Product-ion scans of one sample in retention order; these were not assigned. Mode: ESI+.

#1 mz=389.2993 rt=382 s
225.0431|100;
299.0612|42;
223.0616|28;
371.2857|21;
201.1643|18;
226.0475|17;
215.1768|16;
175.1458|14;
301.0557|12;
300.0583|10;
133.1008|10;
147.1161|9;
321.2548|9;
149.0443|8

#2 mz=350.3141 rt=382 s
350.3154|100;
126.0659|10;
280.2860|4;
140.0813|4;
139.0759|4;
222.1631|4;
293.1829|3;
199.1204|3;
143.0400|3

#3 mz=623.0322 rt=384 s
540.0038|100;
623.0316|99;
477.9895|43;
558.0196|30;
455.9862|29;
475.9899|26;
393.9695|21;
415.9651|18;
413.9737|17;
541.0034|14;
351.9579|11;
331.9458|9;
457.9822|9;
289.9452|9

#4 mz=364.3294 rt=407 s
364.3329|100;
139.0758|23;
126.0604|12;
139.0569|11;
184.0708|11;
294.3115|10;
108.0886|7;
336.3326|7;
205.1832|7;
145.0961|7;
362.3228|7;
98.9750|5;
190.9748|5;
158.1096|5

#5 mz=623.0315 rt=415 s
623.0325|100;
540.0066|96;
558.0204|34;
477.9894|29;
455.9872|20;
475.9903|20;
393.9664|18;
413.9779|18;
331.9520|12;
415.9710|11;
351.9565|9;
541.0091|8;
291.9391|6;
478.9981|6

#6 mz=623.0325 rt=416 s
540.0048|100;
623.0347|82;
477.9881|38;
558.0144|38;
393.9673|27;
475.9962|20;
455.9855|18;
331.9503|15;
413.9784|15;
415.9695|13;
351.9575|12;
541.0089|10;
289.9425|9;
457.9854|8

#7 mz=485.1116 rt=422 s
485.1122|100;
225.0496|5;
301.0494|4;
227.0366|4;
223.0670|4;
375.1808|4;
226.0430|3;
228.0419|3;
225.0289|3;
228.0203|3;
319.1038|3;
182.0800|2;
450.3590|2;
243.2105|2

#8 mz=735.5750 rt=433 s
379.2818|100;
184.0732|76;
380.2816|22;
185.0777|6;
381.2853|4

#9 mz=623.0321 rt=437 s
540.0059|100;
623.0322|91;
477.9888|42;
558.0197|27;
393.9684|24;
475.9911|23;
455.9876|20;
331.9527|15;
413.9667|15;
538.2554|14;
541.0063|13;
565.2352|11;
415.9682|10;
395.9633|8

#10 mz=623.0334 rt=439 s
540.0057|100;
623.0318|77;
558.0178|36;
477.9839|35;
475.9937|25;
393.9653|24;
455.9888|24;
413.9751|22;
331.9522|20;
415.9698|15;
351.9595|11;
541.0097|11;
457.9864|10;
478.9866|7

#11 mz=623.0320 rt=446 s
540.0017|100;
623.0324|85;
477.9872|47;
558.0137|36;
475.9930|33;
393.9695|28;
455.9901|25;
413.9739|16;
415.9738|16;
541.0128|15;
331.9512|10;
478.9883|9;
457.9845|8;
289.9469|7

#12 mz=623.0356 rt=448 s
540.0079|100;
623.0345|87;
477.9871|39;
558.0187|36;
393.9708|32;
475.9949|24;
455.9876|22;
413.9823|17;
415.9698|17;
331.9536|14;
351.9599|14;
541.0067|14;
269.9344|10;
289.9450|9

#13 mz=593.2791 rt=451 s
593.2740|100;
533.2544|24;
534.2598|10;
505.2005|7;
461.2314|4;
564.1920|4;
491.2371|4;
564.2512|4;
460.2293|3;
506.2291|3;
535.2399|3;
565.2286|3;
320.1769|3;
184.0795|3

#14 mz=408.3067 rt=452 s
250.1767|100;
184.0724|69;
264.2590|31;
178.1238|28;
266.1654|24;
339.2185|16;
178.1060|14;
206.1398|14;
164.1030|14;
251.1813|13;
248.1644|11;
136.0690|10;
192.1438|10;
124.9992|10

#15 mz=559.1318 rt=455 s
559.1304|100;
301.0649|5;
357.0602|5;
301.0308|3;
287.0038|3;
223.0686|3;
227.0435|3;
225.0455|3;
302.0550|3;
226.0482|3;
268.9895|2;
355.0630|2;
285.0078|2;
335.1626|2

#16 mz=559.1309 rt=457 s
559.1310|100;
223.0683|3;
225.0494|3;
227.0271|3;
287.0064|3;
226.0407|2;
356.0698|2;
373.0834|2;
301.0153|2;
285.0235|2;
301.0577|2;
224.0615|1;
355.0731|1;
286.0054|1

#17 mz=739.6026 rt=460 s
381.2940|100;
184.0705|74;
186.0822|23;
184.0450|15;
382.3032|14;
185.0745|12;
327.2311|8;
299.0629|6;
289.1141|5;
292.1608|5;
399.2921|5;
379.2768|5;
507.3578|5;
247.1532|5

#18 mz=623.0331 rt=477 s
540.0041|100;
623.0312|93;
477.9874|38;
558.0186|35;
455.9849|27;
393.9691|23;
475.9950|20;
415.9744|19;
413.9776|15;
331.9569|14;
541.0137|12;
287.9470|10;
289.9432|9;
353.9525|9

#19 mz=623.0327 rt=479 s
540.0042|100;
623.0326|78;
477.9903|38;
558.0175|31;
475.9941|22;
393.9697|20;
455.9844|16;
331.9557|12;
351.9603|11;
541.0111|11;
413.9756|10;
415.9801|9;
353.9583|8;
457.9827|8

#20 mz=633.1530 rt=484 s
633.1490|100;
223.0583|5;
361.0245|4;
199.0206|4;
286.0140|4;
356.0700|4;
305.0069|3;
287.0116|3;
357.0698|3;
225.0501|3;
360.0093|3;
300.0494|2;
285.0096|2;
288.0067|2

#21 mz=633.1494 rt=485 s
633.1486|100;
301.0552|4;
299.0606|3;
285.0070|2;
225.0523|2;
356.0755|2;
357.0641|2;
223.0593|2;
286.9998|2;
297.0824|2;
361.0382|1;
285.9997|1;
355.0652|1;
358.0570|1

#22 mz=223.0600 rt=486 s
209.0102|100;
207.0315|88;
137.9639|64;
191.0038|59;
155.9872|37;
169.0238|35;
141.9488|34;
206.9983|28;
208.0360|28;
178.9994|26;
114.9564|25;
169.0421|25;
214.9514|25

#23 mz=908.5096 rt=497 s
305.9808|100;
306.9937|19;
303.9921|16;
216.9280|11;
570.3932|7;
834.6002|6;
836.5165|6;
302.0373|6;
306.9541|6;
99.0786|6;
367.3548|6;
808.5991|6;
184.0655|6;
265.2476|6

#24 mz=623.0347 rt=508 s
540.0063|100;
623.0323|97;
477.9877|52;
393.9676|33;
558.0165|33;
475.9913|25;
455.9908|23;
415.9774|20;
413.9707|17;
331.9479|15;
351.9539|14;
541.0105|14;
457.9806|9;
291.9386|9

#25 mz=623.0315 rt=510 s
540.0031|100;
623.0305|84;
558.0135|35;
477.9897|33;
393.9749|27;
475.9984|20;
413.9724|20;
331.9550|18;
455.9863|18;
415.9745|17;
541.0073|12;
457.9821|12;
289.9434|12;
351.9587|10

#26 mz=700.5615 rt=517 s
264.2671|100;
184.0737|22;
265.2726|15;
252.2722|13;
282.2753|12;
356.0770|6;
520.4847|5;
355.0642|5;
682.5489|4;
239.2127|4;
225.0461|4;
162.0477|4;
253.2811|3;
299.0633|3

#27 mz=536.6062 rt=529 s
536.6110|100;
135.0045|4;
184.8907|4;
148.0110|4;
125.0155|3;
413.2820|3;
242.8520|3;
284.3350|3;
305.1383|3;
282.2804|2;
484.1985|2

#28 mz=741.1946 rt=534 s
299.0583|100;
167.0555|65;
359.0268|61;
239.0960|51;
360.0218|28;
300.0534|26;
225.0432|25;
285.0131|18;
344.9754|17;
240.0947|17;
355.0739|16;
415.0341|16;
361.0307|15;
264.2699|14

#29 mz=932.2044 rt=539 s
932.2046|100;
305.9810|29;
184.0749|27;
146.9724|14;
810.6250|10;
808.5735|9;
761.4865|8;
226.9577|7;
286.9750|6;
751.4595|6;
603.5308|6;
752.5342|6;
810.5657|6;
929.6458|5

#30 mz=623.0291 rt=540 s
540.0065|100;
623.0345|85;
477.9918|43;
393.9709|38;
558.0181|36;
475.9899|33;
455.9813|18;
331.9530|17;
415.9706|15;
351.9575|14;
413.9758|14;
541.0027|14;
289.9462|11;
290.9277|10

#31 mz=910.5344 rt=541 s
305.9781|100;
306.9735|17;
146.9827|10;
226.9512|7;
289.9925|6;
303.9803|6;
544.2889|5;
629.2764|4;
307.9844|4;
327.0831|4;
147.1155|4;
175.0325|4;
319.0792|4;
504.9388|4

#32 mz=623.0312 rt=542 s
540.0061|100;
623.0288|66;
477.9885|31;
558.0085|21;
393.9664|21;
475.9947|20;
455.9881|20;
331.9563|13;
415.9633|11;
541.0018|10;
413.9778|9;
289.9470|9;
457.9840|8;
353.9509|7

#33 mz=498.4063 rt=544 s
498.4033|100;
226.9481|20;
158.9618|15;
470.4017|15;
471.4072|12;
191.0996|10;
156.9913|7;
277.1262|7;
464.2690|6;
123.1094|6;
441.2236|6;
232.1395|5;
303.1513|5

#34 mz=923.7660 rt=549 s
923.7755|100;
921.7474|52;
319.2204|33;
641.5166|29;
321.2230|17;
639.4836|16;
921.9883|15;
321.1874|8;
642.4888|8;
601.5095|7;
602.5140|7;
339.2969|7;
920.7263|7;
182.1106|6

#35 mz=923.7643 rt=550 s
923.7688|100;
921.7457|41;
321.2424|15;
641.5052|14;
639.4648|11;
639.5045|11;
321.2254|10;
319.2205|10;
922.0171|9;
921.9402|7;
286.1677|6;
247.2422|6;
640.4624|6;
355.0781|6

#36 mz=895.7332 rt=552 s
895.7397|100;
321.2328|18;
893.7034|17;
320.2255|13;
614.4855|12;
293.1992|12;
613.4787|11;
640.4973|10;
146.9673|10;
599.4939|8;
263.2358|8;
337.2800|8;
319.2583|8;
893.5883|7

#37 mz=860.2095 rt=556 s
857.2055|100;
858.2088|79;
856.2068|51;
860.1989|19;
857.7676|2

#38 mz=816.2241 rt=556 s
184.0737|100;
239.0934|35;
301.0559|24;
355.0698|23;
299.0512|23;
359.0339|17;
167.0379|16;
356.0712|13;
285.0152|13;
300.0620|12;
146.9799|12;
185.0741|11;
415.0316|10;
344.9826|10

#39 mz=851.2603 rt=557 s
355.0702|100;
356.0573|68;
299.0591|54;
371.0935|51;
373.0774|47;
285.0094|38;
223.0630|33;
216.9195|31;
429.0863|31;
358.9991|29;
226.9521|28;
359.0263|28;
360.0283|27;
301.0580|25

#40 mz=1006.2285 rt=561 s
1006.2339|100;
226.9551|13;
810.6135|11;
1004.2103|9;
575.4999|8;
355.0528|7;
375.0875|7;
223.0559|6;
444.0645|6;
352.8335|6;
299.0502|6;
301.0433|5;
398.0669|5;
224.0532|5

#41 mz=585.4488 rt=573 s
585.4500|100;
529.3916|10;
511.3677|7;
244.9806|7;
529.3473|6;
226.9566|6;
184.8892|6;
135.0004|5;
216.9294|5;
158.9639|5;
158.9496|4;
257.8939|4;
284.2990|4

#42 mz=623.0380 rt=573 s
540.0015|100;
623.0397|84;
475.9979|47;
558.0146|43;
477.9829|42;
226.9532|33;
393.9637|30;
455.9999|26;
541.0096|23;
455.9664|21;
415.9716|16;
413.9771|16;
331.9465|15;
158.9625|15

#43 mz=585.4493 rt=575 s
585.4485|100;
529.3868|13;
176.0619|10;
512.3778|9;
511.3767|7;
529.3309|6;
243.9488|5;
135.0059|5;
528.3661|5

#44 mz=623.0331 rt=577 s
623.0386|100;
540.0078|92;
477.9876|41;
558.0124|37;
393.9764|25;
413.9778|24;
415.9723|21;
274.9253|20;
475.9898|18;
455.9773|18;
331.9440|18;
351.9431|15;
132.9929|14;
395.9533|14

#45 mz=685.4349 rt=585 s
685.4343|100

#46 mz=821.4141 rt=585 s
685.4359|100;
686.4349|44;
687.4353|11;
226.9505|8;
685.2543|6;
158.9674|5;
686.3387|4;
615.4628|4;
200.9452|3;
216.9172|3;
726.4473|3;
423.9896|3;
477.0163|3

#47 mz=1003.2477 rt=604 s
1003.2422|100;
355.0733|23;
356.0609|11;
357.0668|9;
360.0261|8;
223.0598|7;
299.0708|6;
371.0995|5;
359.0272|5;
300.0608|5;
430.0873|5;
158.9668|5;
373.0858|4;
361.0265|4

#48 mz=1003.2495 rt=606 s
1003.2505|100;
355.0666|31;
356.0721|15;
371.0989|15;
431.0868|13;
299.0594|13;
360.0285|13;
373.0864|11;
359.0236|9;
223.0590|8;
225.0458|7;
300.0603|7;
297.0764|6;
416.9978|5

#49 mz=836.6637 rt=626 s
836.6595|100;
226.9531|30;
362.9288|15;
184.0714|14;
216.9189|14;
146.9826|13;
643.5244|8;
158.9551|8;
299.0543|7;
107.9687|7;
651.5172|7;
362.8665|6;
226.9020|6;
653.4901|6

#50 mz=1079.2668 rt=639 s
1079.2725|100;
1077.2665|79;
1077.1421|17;
373.0884|12;
146.9760|9;
811.6055|8;
226.9473|8;
356.0715|7;
357.0521|6;
356.0541|5;
810.6080|5;
355.0723|5;
359.0064|5;
358.0523|5

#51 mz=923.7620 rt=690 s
852.7065|100;
641.5206|79;
851.6828|62;
321.2380|42;
643.5059|31;
321.2053|27;
853.6646|27;
319.2129|26;
239.1145|24;
604.5421|24;
445.1795|23;
642.5544|23;
158.9643|22;
921.6900|22

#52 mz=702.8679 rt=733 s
226.9514|100;
158.9649|23;
362.9223|12;
294.9393|4;
227.9539|4;
430.9140|4

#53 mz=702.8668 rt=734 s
226.9518|100;
158.9660|25;
362.9264|11;
227.9552|4;
430.9096|4;
294.9353|4

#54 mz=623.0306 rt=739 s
540.0068|100;
623.0356|91;
477.9876|43;
558.0101|42;
475.9932|30;
455.9907|25;
393.9635|22;
415.9705|21;
413.9769|18;
331.9554|15;
351.9579|15;
541.0032|11;
289.9383|9;
269.9387|8

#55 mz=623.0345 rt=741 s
540.0041|100;
623.0294|88;
477.9875|36;
558.0081|29;
455.9864|22;
393.9682|22;
475.9915|16;
413.9762|13;
415.9770|13;
541.0079|13;
331.9511|11;
351.9562|11;
353.9572|8;
289.9342|7

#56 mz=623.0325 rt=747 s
540.0051|100;
623.0306|94;
477.9884|41;
558.0172|37;
475.9905|29;
393.9714|29;
413.9763|19;
415.9718|18;
455.9879|17;
351.9601|13;
331.9538|11;
541.0100|11;
329.9548|7;
125.9939|7

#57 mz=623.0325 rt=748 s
623.0317|100;
540.0070|98;
477.9909|38;
558.0179|36;
393.9687|30;
475.9962|29;
455.9878|23;
413.9784|17;
331.9492|16;
541.0070|16;
415.9687|13;
351.9587|9;
353.9568|8;
395.9644|6

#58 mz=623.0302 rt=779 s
540.0057|100;
623.0324|84;
477.9882|36;
558.0178|31;
393.9688|25;
475.9913|21;
455.9890|20;
415.9716|13;
331.9508|12;
413.9778|12;
541.0088|12;
351.9592|11;
457.9843|8;
289.9394|8

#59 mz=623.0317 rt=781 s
540.0052|100;
623.0322|87;
477.9890|45;
558.0163|35;
393.9699|26;
475.9933|24;
455.9850|22;
413.9746|17;
415.9720|16;
331.9547|14;
541.0099|12;
351.9626|9;
289.9428|9;
457.9812|7

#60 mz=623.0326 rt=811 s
540.0051|100;
623.0328|85;
477.9889|40;
558.0184|40;
475.9933|25;
455.9878|23;
393.9677|22;
413.9791|17;
331.9509|15;
415.9738|13;
541.0075|11;
351.9570|9;
457.9807|7;
289.9428|7

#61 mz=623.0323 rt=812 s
540.0049|100;
623.0322|84;
477.9862|37;
558.0162|33;
475.9930|21;
393.9691|19;
455.9878|18;
415.9728|13;
331.9513|12;
413.9766|12;
541.0085|9;
351.9615|8;
289.9456|8;
457.9847|7

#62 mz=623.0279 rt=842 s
540.0026|100;
623.0270|97;
477.9860|45;
558.0118|35;
393.9702|25;
475.9900|25;
455.9826|22;
413.9733|18;
415.9723|15;
541.0044|13;
331.9499|12;
351.9578|10;
289.9388|8;
457.9802|6

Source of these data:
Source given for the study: animalia
Mass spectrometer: maXis
Preparation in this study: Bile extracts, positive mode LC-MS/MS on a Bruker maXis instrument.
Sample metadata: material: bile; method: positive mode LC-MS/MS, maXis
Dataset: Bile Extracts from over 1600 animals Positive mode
